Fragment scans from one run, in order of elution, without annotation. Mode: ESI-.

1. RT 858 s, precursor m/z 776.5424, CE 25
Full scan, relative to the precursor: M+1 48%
# top (above 60% of base peak)
126.904
# mid (5-25%)
301.228
# low (below 5%)
120.075, 127.039, 168.050, 263.806, 329.249, 544.372, 583.931

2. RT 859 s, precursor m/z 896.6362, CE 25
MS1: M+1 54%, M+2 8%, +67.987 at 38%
# top (above 60% of base peak)
281.248, 828.649
# high (25-60%)
367.357
# mid (5-25%)
301.226, 564.404
# low (below 5%)
168.061

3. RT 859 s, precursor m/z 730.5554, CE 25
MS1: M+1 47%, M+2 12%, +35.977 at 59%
# top (above 60% of base peak)
80.916
# mid (5-25%)
78.918, 301.235
# low (below 5%)
730.564

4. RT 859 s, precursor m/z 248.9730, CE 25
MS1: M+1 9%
# top (above 60% of base peak)
248.973
# low (below 5%)
112.985

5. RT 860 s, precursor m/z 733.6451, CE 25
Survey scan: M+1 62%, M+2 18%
# top (above 60% of base peak)
84.008
# high (25-60%)
83.024, 648.629
# mid (5-25%)
82.953, 108.079, 392.393

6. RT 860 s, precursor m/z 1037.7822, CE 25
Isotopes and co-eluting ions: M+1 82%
# top (above 60% of base peak)
281.248
# high (25-60%)
1037.781
# low (below 5%)
168.076, 228.916, 281.212, 301.228

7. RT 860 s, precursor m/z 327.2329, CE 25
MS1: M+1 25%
# top (above 60% of base peak)
283.243, 301.224
# high (25-60%)
75.008, 196.223, 212.999
# mid (5-25%)
89.929

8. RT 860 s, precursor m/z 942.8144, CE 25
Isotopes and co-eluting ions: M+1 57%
# top (above 60% of base peak)
236.105, 293.176
# high (25-60%)
221.154
# mid (5-25%)
81.980, 102.989, 110.950, 163.157, 279.234, 329.297, 483.733, 623.351, 882.707

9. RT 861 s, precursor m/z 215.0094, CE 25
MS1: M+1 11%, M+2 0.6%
# top (above 60% of base peak)
215.009
# low (below 5%)
215.049, 215.058, 215.128

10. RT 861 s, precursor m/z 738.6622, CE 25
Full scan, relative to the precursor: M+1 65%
# top (above 60% of base peak)
89.023
# mid (5-25%)
87.008, 88.003, 301.232, 303.232, 340.286
# low (below 5%)
88.011, 89.115, 110.939, 146.913, 255.233, 325.072, 390.890, 692.656

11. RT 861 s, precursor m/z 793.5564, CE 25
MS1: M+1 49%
# top (above 60% of base peak)
793.552
# high (25-60%)
103.919, 301.206, 747.546
# mid (5-25%)
87.924, 93.976, 127.116, 143.070, 175.142, 179.987, 185.950, 301.244, 326.195, 476.171, 509.315, 704.564, 719.209, 748.549, 775.512

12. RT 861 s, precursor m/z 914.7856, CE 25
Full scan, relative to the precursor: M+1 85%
# top (above 60% of base peak)
265.148
# mid (5-25%)
278.768, 301.202
# low (below 5%)
118.981, 168.044, 260.115, 434.492, 621.867

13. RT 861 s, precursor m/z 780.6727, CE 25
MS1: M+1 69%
# top (above 60% of base peak)
131.034
# high (25-60%)
80.041, 103.038, 131.071, 301.231, 453.993, 761.813

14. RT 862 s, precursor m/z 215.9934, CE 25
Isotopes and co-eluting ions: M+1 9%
# top (above 60% of base peak)
215.993
# low (below 5%)
144.008

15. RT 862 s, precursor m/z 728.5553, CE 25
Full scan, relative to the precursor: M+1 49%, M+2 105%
# top (above 60% of base peak)
78.918
# low (below 5%)
301.214

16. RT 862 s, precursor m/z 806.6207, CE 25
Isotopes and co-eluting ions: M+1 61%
# top (above 60% of base peak)
113.925, 156.980
# mid (5-25%)
98.938, 158.893, 255.233, 628.524, 760.622
# low (below 5%)
110.938, 112.984, 114.934, 144.899, 273.079, 301.215, 746.568

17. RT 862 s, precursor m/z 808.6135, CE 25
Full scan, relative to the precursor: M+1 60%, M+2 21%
# top (above 60% of base peak)
115.920, 158.975
# mid (5-25%)
100.932
# low (below 5%)
99.925, 116.928, 301.223

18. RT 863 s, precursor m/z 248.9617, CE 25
# top (above 60% of base peak)
112.985

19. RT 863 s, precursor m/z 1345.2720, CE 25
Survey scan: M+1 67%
# top (above 60% of base peak)
301.229
# high (25-60%)
648.628
# mid (5-25%)
284.029, 392.012, 460.478, 475.543, 541.592, 592.462, 649.628, 693.832, 722.753, 841.115, 1061.883, 1217.996

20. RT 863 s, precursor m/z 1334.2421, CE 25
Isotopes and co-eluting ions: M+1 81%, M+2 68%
# top (above 60% of base peak)
301.201, 301.238, 700.808
# high (25-60%)
97.095, 118.955, 168.860, 211.908, 662.325, 682.000, 992.672

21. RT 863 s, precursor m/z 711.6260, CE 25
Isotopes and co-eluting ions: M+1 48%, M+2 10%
# top (above 60% of base peak)
301.205
# high (25-60%)
184.089, 197.238, 301.247, 378.041, 397.037, 599.414

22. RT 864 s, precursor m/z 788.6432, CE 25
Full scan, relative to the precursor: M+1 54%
# top (above 60% of base peak)
139.006
# high (25-60%)
701.515
# mid (5-25%)
78.958, 96.959, 112.985, 152.995, 249.118, 281.248, 283.266, 301.230, 327.232, 419.257, 437.270, 518.864, 673.483
# low (below 5%)
469.856

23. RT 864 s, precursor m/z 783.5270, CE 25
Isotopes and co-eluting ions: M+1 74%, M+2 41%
# top (above 60% of base peak)
783.522
# high (25-60%)
103.919, 301.238, 499.286, 503.281, 723.485
# mid (5-25%)
144.955, 301.204, 386.157, 761.488

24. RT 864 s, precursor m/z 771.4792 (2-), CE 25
# top (above 60% of base peak)
279.232
# high (25-60%)
283.242, 301.210, 327.233, 415.226
# mid (5-25%)
89.861, 112.570, 118.219, 158.830, 301.245, 958.366, 1503.069

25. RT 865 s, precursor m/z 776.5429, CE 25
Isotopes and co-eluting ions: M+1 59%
# top (above 60% of base peak)
126.904
# mid (5-25%)
301.222
# low (below 5%)
110.946, 289.087

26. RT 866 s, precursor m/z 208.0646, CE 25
# top (above 60% of base peak)
208.064
# low (below 5%)
108.060, 109.853, 163.986, 164.106

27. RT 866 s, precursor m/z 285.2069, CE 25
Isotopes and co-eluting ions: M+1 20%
# top (above 60% of base peak)
285.207
# mid (5-25%)
75.008

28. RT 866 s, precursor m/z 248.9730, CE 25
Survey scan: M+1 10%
# top (above 60% of base peak)
248.973
# low (below 5%)
112.985

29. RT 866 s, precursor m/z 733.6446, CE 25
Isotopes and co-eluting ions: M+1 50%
# top (above 60% of base peak)
84.008
# high (25-60%)
648.629
# mid (5-25%)
83.024, 111.992, 229.967, 301.222, 351.143

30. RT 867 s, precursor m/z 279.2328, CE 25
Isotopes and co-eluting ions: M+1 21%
# top (above 60% of base peak)
279.233
# low (below 5%)
110.946

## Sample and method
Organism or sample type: Mus musculus
MS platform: Thermo Q Exactive Plus Orbitrap
Study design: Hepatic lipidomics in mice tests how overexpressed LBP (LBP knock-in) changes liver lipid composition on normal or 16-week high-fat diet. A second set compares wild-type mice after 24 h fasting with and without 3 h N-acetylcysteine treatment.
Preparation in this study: Liver lipids extracted by MTBE/methanol/water, dried under nitrogen; reversed-phase C18 UPLC; Q Exactive Plus, positive and negative ESI, MS1 200-1800, HCD MS2; LipidSearch identification.
Sample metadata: material: liver; genotype: wild type; time: 3 h NAC; treatment: 24 h fasting then N-acetylcysteine; method: negative mode, reversed phase C18
Dataset: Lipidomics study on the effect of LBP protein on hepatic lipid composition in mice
